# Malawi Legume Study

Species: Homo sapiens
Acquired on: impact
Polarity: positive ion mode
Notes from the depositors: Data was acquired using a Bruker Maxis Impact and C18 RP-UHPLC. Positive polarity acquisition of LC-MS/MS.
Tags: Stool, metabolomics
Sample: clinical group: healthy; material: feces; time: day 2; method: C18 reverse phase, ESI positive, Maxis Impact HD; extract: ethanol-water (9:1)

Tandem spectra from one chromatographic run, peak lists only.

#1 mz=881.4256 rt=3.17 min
147.0747   3
298.1637   4
378.0943   10
379.0953   4
393.1462   4
401.1368   4
420.1411   9
421.1598   4
437.1242   3
437.2064   78
438.2072   24
439.2090   11
446.2372   3
465.2122   4
467.2154   100
468.2136   24
469.2199   11
676.2336   4

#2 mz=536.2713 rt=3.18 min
138.0928   8
151.0783   11
191.0549   8
197.1326   12
214.0613   11
268.1789   10
331.1753   9
361.2018   21
376.6650   9
386.1938   12
444.1347   11
453.1703   14
456.1209   10
527.7755   15
529.2817   9
534.2475   12
534.2837   13
536.2734   100

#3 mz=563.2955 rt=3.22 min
127.0386   12
133.0497   13
145.0492   15
161.0933   8
163.0595   21
295.1035   20
325.1125   13
457.2070   33
457.7092   20
490.3502   28
491.3568   7
526.7570   37
527.2599   18
535.7614   100
536.2639   44
536.7643   9
556.7667   18
557.2751   8

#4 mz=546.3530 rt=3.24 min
110.0676   7
145.0489   10
156.0785   28
169.0938   7
177.0904   7
235.1317   8
236.1271   8
303.1751   7
337.2397   10
348.2327   8
402.1518   7
440.1716   10
493.3389   10
520.2233   7
528.3442   9
544.2390   14
544.2841   14
546.3588   100

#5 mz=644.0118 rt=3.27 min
130.0886   9
143.0889   10
147.0436   19
177.0506   11
195.0732   14
323.1014   9
326.1166   10
333.1244   10
350.2079   10
499.1592   15
561.9969   12
587.1634   10
640.8127   12
641.0029   11
641.2962   11
642.2629   10
642.3018   10
644.0113   100

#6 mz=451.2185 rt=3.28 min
145.0737   6
180.1015   30
181.1086   6
204.0946   8
303.1678   54
313.1107   5
337.6813   5
357.1089   5
362.7019   5
429.0956   6
431.1504   6
432.6709   6
434.2460   6
440.2226   6
443.4077   5
448.2381   5
449.2604   7
451.2188   100

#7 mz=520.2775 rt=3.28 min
153.0902   6
159.0931   13
168.0923   7
180.1024   12
181.1056   6
247.0723   6
255.1143   6
302.1529   8
303.1701   15
380.1306   8
387.3013   8
428.1228   6
452.0225   6
501.1418   6
508.7493   7
517.2607   6
518.2032   8
520.2772   100

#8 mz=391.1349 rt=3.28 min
85.0314   8
140.0621   9
225.0876   8
228.0753   9
239.0705   12
253.0793   9
271.0956   13
281.0811   34
282.0606   8
282.0833   14
313.1081   100
314.1140   25
355.1193   97
355.2547   9
356.1170   15
373.1345   18
374.6686   9
389.1846   8

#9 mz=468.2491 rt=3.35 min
137.0553   4
145.0985   5
180.1016   5
209.1260   4
211.1202   7
226.1460   5
253.1944   7
269.1255   5
271.1462   10
285.1585   28
286.1579   6
343.1690   19
344.1742   66
345.1773   13
465.2119   5
465.2495   4
466.2086   6
468.2508   100

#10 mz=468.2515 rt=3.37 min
166.0878   6
211.1241   6
225.1369   6
249.1627   6
269.1281   5
270.1331   6
271.1450   6
283.1511   5
285.1622   26
286.1615   6
343.1591   11
344.1362   7
344.1732   87
345.1783   20
355.2738   5
466.2327   6
466.2840   10
468.2525   100

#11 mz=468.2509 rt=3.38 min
95.0846   7
131.0878   6
137.0544   4
180.0983   5
211.1239   14
269.1294   11
283.1488   6
285.1300   5
285.1588   33
303.1671   11
336.6818   4
343.1642   13
344.1718   100
345.1762   22
346.1015   4
367.2145   4
466.2243   6
468.2497   75

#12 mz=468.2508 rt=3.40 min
109.0961   4
173.1344   3
180.1018   8
211.1257   9
212.1283   8
251.1099   6
269.1299   4
271.1451   11
285.1596   20
286.1675   6
303.1669   6
343.1651   7
344.1720   64
345.1789   8
355.2592   4
465.1980   5
466.2285   8
468.2495   100

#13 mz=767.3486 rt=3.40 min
120.0789   5
153.0765   4
201.0174   4
325.1564   5
343.1662   9
385.1797   13
436.1844   4
473.1876   6
519.1970   100
520.2019   31
521.2143   4
540.1920   5
643.2642   14
644.2766   5
761.3849   6
765.2816   9
765.3356   31
767.3497   37

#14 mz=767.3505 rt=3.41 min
212.1268   3
269.1401   3
270.1320   3
344.1585   4
385.1820   10
386.1808   6
449.2159   3
465.1745   4
465.2022   5
501.1893   5
519.1979   100
520.2054   20
521.2080   7
641.2467   5
642.2634   4
643.2791   4
765.3346   17
767.3506   58

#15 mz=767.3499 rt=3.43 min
180.1043   3
265.0960   2
308.1588   2
343.1680   16
344.1768   2
385.1735   5
473.1947   4
501.1851   5
519.1240   3
519.1985   100
520.1989   31
521.2126   3
522.1955   3
642.2740   7
643.2877   2
644.2792   6
765.3307   16
767.3502   69

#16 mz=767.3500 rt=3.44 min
164.0683   3
206.1262   2
225.1371   2
343.1678   9
344.1789   2
385.1830   6
386.1780   3
501.1881   5
519.1969   100
520.1268   3
520.2051   28
521.2115   5
625.2553   2
642.2689   10
643.2639   8
765.0385   3
765.3376   12
767.3474   75

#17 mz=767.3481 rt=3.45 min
211.1193   4
283.1426   4
343.1645   14
344.1449   3
385.1729   11
501.1847   3
519.1379   5
519.1975   96
520.2022   30
521.2120   7
591.3207   4
607.9722   3
609.1301   3
642.2657   6
643.2655   6
765.2559   4
765.3339   21
767.3521   100

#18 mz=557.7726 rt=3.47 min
85.0270   10
115.0350   8
145.0436   10
163.0581   9
297.1491   9
332.1133   8
431.1997   9
442.8595   9
451.1780   9
457.1895   12
457.6978   9
474.3560   11
519.2792   11
527.7654   62
528.2598   30
528.7640   16
540.2311   8
557.7730   100

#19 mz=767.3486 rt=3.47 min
164.0745   4
211.1174   3
225.1394   4
325.1540   3
343.1661   25
344.1696   4
386.1786   5
466.2457   4
501.1934   6
519.1439   4
519.1977   100
520.2017   25
521.2084   4
522.2095   4
643.2734   9
749.3484   4
765.3335   7
767.3519   59

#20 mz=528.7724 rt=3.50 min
121.1007   5
145.0512   7
161.1319   4
170.0320   4
180.1069   5
254.1276   4
330.1983   4
342.1703   5
402.0529   4
412.2787   5
416.3537   4
450.1138   4
453.7694   5
457.2064   9
510.2803   5
520.2567   4
527.2485   4
528.7722   100

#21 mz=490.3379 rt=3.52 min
85.0271   8
86.0973   7
105.0318   7
130.0644   10
159.1175   11
180.0999   8
233.1615   10
275.2023   12
293.2086   9
301.1511   7
345.1505   7
371.2101   8
414.1281   7
436.4956   8
487.3791   10
487.7843   7
488.3276   10
490.3392   100

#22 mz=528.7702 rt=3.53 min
86.0994   23
102.0536   16
122.9860   13
148.0013   14
161.1307   21
173.0082   12
176.1222   12
179.0799   14
183.1172   19
215.1817   12
224.1898   13
316.1296   13
348.4166   12
372.2351   12
406.2551   14
464.1701   12
514.9172   12
528.7726   100

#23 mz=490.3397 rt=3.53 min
81.0602   11
85.0284   13
117.0695   10
130.0643   15
144.0950   17
159.1158   11
163.0516   13
185.1328   10
250.1153   10
303.1420   19
334.0973   9
355.2641   10
366.1213   9
383.2098   9
426.3175   10
487.3100   11
488.2542   11
490.3391   100

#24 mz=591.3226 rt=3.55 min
180.1026   8
205.1346   10
206.1186   67
207.1223   8
211.1233   11
220.1292   6
271.1417   7
277.1928   22
343.1643   100
344.1671   17
424.2562   7
426.2452   9
442.2667   18
443.2821   10
467.2435   7
588.2572   9
589.2953   16
591.3167   67

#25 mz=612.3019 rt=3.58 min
167.0863   11
211.1468   14
283.1413   14
303.1691   10
343.1622   10
357.1964   10
365.1415   10
366.1517   24
436.1925   14
464.1160   11
472.3003   10
574.2087   16
576.3307   10
592.3326   12
592.6495   10
593.1434   10
610.3187   14
612.3075   100

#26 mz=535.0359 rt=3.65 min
142.0654   7
180.1031   17
188.0769   31
277.9827   9
278.9901   11
302.9900   100
303.9922   11
304.9880   10
319.9875   15
347.9676   8
348.9742   33
350.9775   11
411.2168   13
481.2458   9
483.2562   10
533.2662   11
533.2994   8
535.0379   71

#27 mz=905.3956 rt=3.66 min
175.0384   1
351.0815   1
475.1791   1
489.1945   1
560.2376   1
597.2250   4
598.2378   1
611.2361   2
612.2385   1
639.2167   1
767.3236   1
855.5302   1
889.3870   1
890.3694   1
901.4975   1
903.3909   1
903.5002   1
905.3972   100

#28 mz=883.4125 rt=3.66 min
137.0612   9
201.0526   7
250.1447   6
256.0594   5
263.0709   5
291.0669   12
298.1071   6
315.1340   7
323.0915   100
324.0959   15
422.1576   19
423.1670   5
439.1848   31
440.1893   8
589.2526   8
617.2477   39
618.2486   13
883.4116   31

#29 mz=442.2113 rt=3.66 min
121.0581   8
137.0599   73
179.0708   14
250.1438   44
256.0631   12
263.0679   18
267.1689   100
268.1716   15
323.0513   9
323.0882   45
324.0995   8
353.2375   8
394.1626   11
422.1643   11
439.1326   9
439.1891   16
440.1982   14
440.2501   10

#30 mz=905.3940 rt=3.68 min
351.0917   2
447.2411   2
456.1381   2
463.2416   2
489.1992   4
591.2659   2
597.2232   3
598.2189   3
611.2328   2
682.7360   2
767.3315   2
769.3047   2
855.5381   2
856.5251   2
883.4086   2
891.3744   2
903.3676   11
905.3918   100

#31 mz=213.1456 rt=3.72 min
144.0004   21
161.1288   7
167.0494   8
171.0257   6
189.0409   6
204.0206   6
213.1450   100

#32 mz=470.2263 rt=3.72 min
156.0797   9
180.1019   6
269.1920   9
274.2146   6
285.1673   5
287.2071   10
304.1570   6
344.1769   8
345.1448   100
346.1508   29
379.3004   5
397.3170   12
413.3063   8
423.3257   6
468.1808   7
468.2612   9
468.3020   11
470.2306   24

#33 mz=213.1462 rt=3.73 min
84.9571   8
107.0469   5
109.0657   7
110.9498   6
122.0615   7
133.9694   5
134.1006   6
153.0135   8
174.0740   6
180.1033   6
180.1667   6
181.0934   7
192.0830   7
194.9709   5
195.1358   11
197.8807   5
199.1720   5
213.1450   100

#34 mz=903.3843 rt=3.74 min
187.1081   10
268.1281   5
331.0525   5
345.1768   4
421.0205   4
489.2013   4
595.2128   5
597.2177   5
598.2109   4
617.3457   4
649.4489   4
765.3272   4
849.3810   4
869.3144   5
887.3969   4
901.1056   4
901.3623   17
903.3759   100

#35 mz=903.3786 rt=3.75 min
180.1014   8
187.1077   28
214.1169   6
330.1587   7
380.0934   7
426.3284   6
465.1875   7
538.0783   6
592.3195   8
597.2138   13
611.2374   6
652.1334   6
713.5933   6
874.7812   7
900.7912   7
901.3849   18
901.6536   7
903.3792   100

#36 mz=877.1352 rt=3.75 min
79.9472   11
172.1112   9
177.0533   45
187.1087   100
238.9571   9
240.1074   12
257.1235   17
274.1455   16
323.0894   18
354.1679   9
367.1112   11
422.2102   11
481.2559   14
533.5509   10
701.0153   11
797.7535   10
868.4334   10
873.3851   11

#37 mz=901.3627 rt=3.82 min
144.8860   3
177.0592   5
227.1049   3
263.0652   3
273.1187   2
291.1338   3
369.1340   4
435.1842   2
490.2088   3
494.2371   3
498.1852   4
567.2439   3
596.2177   4
794.3957   3
886.3336   5
898.3672   3
899.3724   4
901.3609   100

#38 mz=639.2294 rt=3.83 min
137.0564   7
180.1022   8
202.0906   5
205.0643   5
209.1317   5
211.1460   9
217.1688   7
273.1620   5
291.1931   5
337.1025   8
471.2346   6
479.1783   5
516.2256   9
636.2802   17
636.3384   5
637.2164   5
637.2843   9
639.2360   100

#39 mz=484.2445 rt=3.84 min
135.0702   6
166.0855   15
180.1022   6
198.1141   6
211.1203   6
212.1325   11
258.1401   8
269.1276   7
271.1403   18
272.1474   8
291.1721   7
299.1416   9
303.1748   13
331.1671   28
358.1565   9
359.1608   100
360.1609   21
482.2428   8

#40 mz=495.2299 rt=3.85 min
146.0594   15
148.0372   6
149.1345   6
158.0609   9
176.0698   8
180.1018   63
190.0497   20
204.0653   68
205.0697   13
249.1007   7
291.1729   7
303.1671   41
323.1372   8
369.1442   100
370.1469   21
493.2121   8
493.2551   10
493.4025   13

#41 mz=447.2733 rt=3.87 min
135.0844   5
137.0611   10
138.1324   6
157.1067   5
166.0868   9
205.0546   6
217.1356   5
237.1606   6
267.1551   6
328.1393   8
330.1007   5
372.0143   5
409.2639   14
413.2184   6
426.0421   5
428.8270   6
445.2675   9
447.2747   100

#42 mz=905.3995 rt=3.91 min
196.9601   9
202.0572   8
237.1357   8
378.1784   8
429.2522   8
466.2445   8
598.2284   8
613.2565   8
614.6592   11
682.2790   9
694.3643   9
698.7347   11
893.9446   8
898.2186   9
902.3635   13
902.8382   8
903.3990   18
905.3956   100

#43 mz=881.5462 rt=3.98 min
115.0841   4
250.1423   4
259.1697   6
267.1689   10
293.1486   19
323.0924   7
325.1057   9
337.2514   9
351.0873   18
355.2624   100
356.2663   28
357.2755   8
373.2733   71
374.2780   23
391.2840   28
392.2856   8
765.5698   5
783.5797   7

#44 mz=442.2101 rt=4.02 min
117.0333   11
137.0611   100
145.0302   22
161.1335   11
177.0542   88
178.0631   11
202.7766   11
233.1611   10
267.1714   11
279.0697   10
308.0683   41
325.1046   23
351.0844   32
352.0872   15
353.1812   47
439.1882   16
440.1970   13
442.2133   70

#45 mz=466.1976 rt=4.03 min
115.0730   18
121.1015   9
161.1322   12
168.0739   9
201.0974   10
209.1274   9
253.1918   15
271.2056   18
304.1101   11
329.2484   10
379.2976   14
392.1531   9
397.3075   20
403.6873   10
415.3258   14
433.3463   14
463.2933   15
466.1992   100

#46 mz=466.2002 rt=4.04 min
125.0470   9
131.0867   9
134.1012   9
167.0882   9
231.1718   11
255.2099   12
271.2020   15
283.1729   9
285.1223   11
325.2581   10
343.1504   10
355.2603   10
379.3094   11
397.3070   27
422.2894   14
463.2449   9
464.2584   10
466.1951   100

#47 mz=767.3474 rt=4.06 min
180.1000   100
303.1723   62
304.1758   14
343.1657   13
356.1312   30
357.1432   12
477.1905   40
478.2019   15
479.1932   21
480.1971   12
519.1947   31
520.2064   24
642.2540   25
642.2889   17
644.2783   21
645.2745   14
764.3845   16
767.3510   40

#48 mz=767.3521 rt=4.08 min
124.0782   13
180.1017   100
303.1716   62
338.1293   14
354.1223   29
356.1309   65
357.1353   18
385.1727   11
477.1898   15
478.1910   15
479.1981   42
480.2067   15
519.1967   72
520.2051   19
642.2678   13
644.2856   37
645.2802   14
767.3521   43

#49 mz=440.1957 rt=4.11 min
115.0852   4
117.0344   4
120.0820   5
145.0279   26
149.0621   9
177.0551   100
178.0575   15
194.0724   6
197.1309   4
221.0669   4
265.0900   6
291.1298   7
307.0992   6
308.0947   4
325.1111   10
339.2202   4
351.0760   6
377.1399   4

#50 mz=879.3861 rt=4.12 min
115.0881   9
145.0299   20
177.0551   100
178.0591   10
258.1087   9
265.1567   17
291.1335   40
293.0869   10
308.0717   10
323.0942   11
325.1075   39
326.1153   11
351.0865   38
352.0877   13
413.2155   9
439.1908   26
631.3231   10
879.3873   67

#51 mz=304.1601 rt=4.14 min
125.0799   26
148.0769   100
166.0890   13
180.1015   30
185.1056   12
199.0871   12
205.1002   17
214.1091   19
215.1214   17
229.1364   16
241.1387   15
243.1454   52
245.1260   12
272.1521   21
273.1599   42
282.1497   14
291.1703   21
292.1702   12

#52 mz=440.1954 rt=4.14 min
119.0885   4
124.0756   4
145.0290   18
151.0749   4
173.1330   4
177.0066   4
177.0549   100
178.0569   9
187.1446   3
216.0785   4
218.1149   4
308.0657   17
309.0692   5
325.1058   5
351.0857   4
365.2903   7
377.2183   4
401.3037   5

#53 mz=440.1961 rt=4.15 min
117.0327   9
145.0281   36
149.0576   8
159.1194   8
175.1566   6
177.0555   100
178.0588   25
239.1777   8
252.1841   7
308.0685   22
351.0891   12
352.0954   5
365.2839   8
383.2902   7
384.2986   6
401.3035   6
402.3103   6
403.3146   6

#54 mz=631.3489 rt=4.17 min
180.1019   17
238.9680   10
249.1666   10
301.1469   12
307.1385   9
309.1606   19
311.1432   9
381.1423   13
383.1905   12
399.3231   13
490.2673   9
506.2651   86
507.2705   54
508.2794   15
568.2571   10
594.3750   10
629.2908   18
631.3486   100

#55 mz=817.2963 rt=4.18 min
117.0316   13
147.0439   33
177.0525   29
303.1721   12
335.1077   11
355.2629   65
356.2682   29
367.1193   17
373.2741   47
374.2764   15
441.1945   13
515.9916   11
605.3314   11
622.0262   11
813.3293   25
814.4650   13
815.3849   11
817.2929   100

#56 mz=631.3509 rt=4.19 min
180.1050   17
204.1040   15
216.1018   18
301.1471   25
311.1740   23
313.1532   17
325.1435   19
329.1476   17
381.3118   23
383.2014   24
454.2229   12
506.2661   98
507.2737   30
508.2705   19
509.1830   13
625.6338   13
629.3010   19
631.3463   100

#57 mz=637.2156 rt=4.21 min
142.9395   9
166.0892   9
189.0812   9
192.1039   13
206.0802   12
222.1077   10
299.1396   11
301.1548   44
302.1563   19
313.1191   9
345.1890   15
346.1456   11
431.1839   14
464.1345   10
491.3360   9
634.3467   10
635.2859   13
637.2136   100

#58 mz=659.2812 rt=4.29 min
145.0282   35
148.0718   16
166.0886   13
177.0527   100
244.0972   16
265.1515   22
267.1490   12
291.1448   15
325.1692   12
343.1669   19
348.1726   11
350.1803   15
351.0825   17
374.1344   11
439.1899   13
571.2676   15
602.0052   12
615.3067   13

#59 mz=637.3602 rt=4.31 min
162.0947   7
165.0892   4
180.1030   22
206.1186   15
222.1121   63
223.1186   5
301.1515   5
313.1447   5
343.1692   4
344.1771   9
345.1867   6
347.1968   100
348.1962   17
349.1962   4
353.0294   4
468.2440   8
469.2616   6
512.2747   6

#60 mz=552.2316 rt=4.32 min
395.2273   12
411.2271   6
413.2363   41
414.2366   9
429.2339   8
431.2488   23
432.2513   6
493.1905   17
494.1963   15
511.2079   28
512.2156   11
527.1966   6
529.2158   100
530.2196   24
531.2172   9
545.3171   7
549.3743   14
552.2248   6
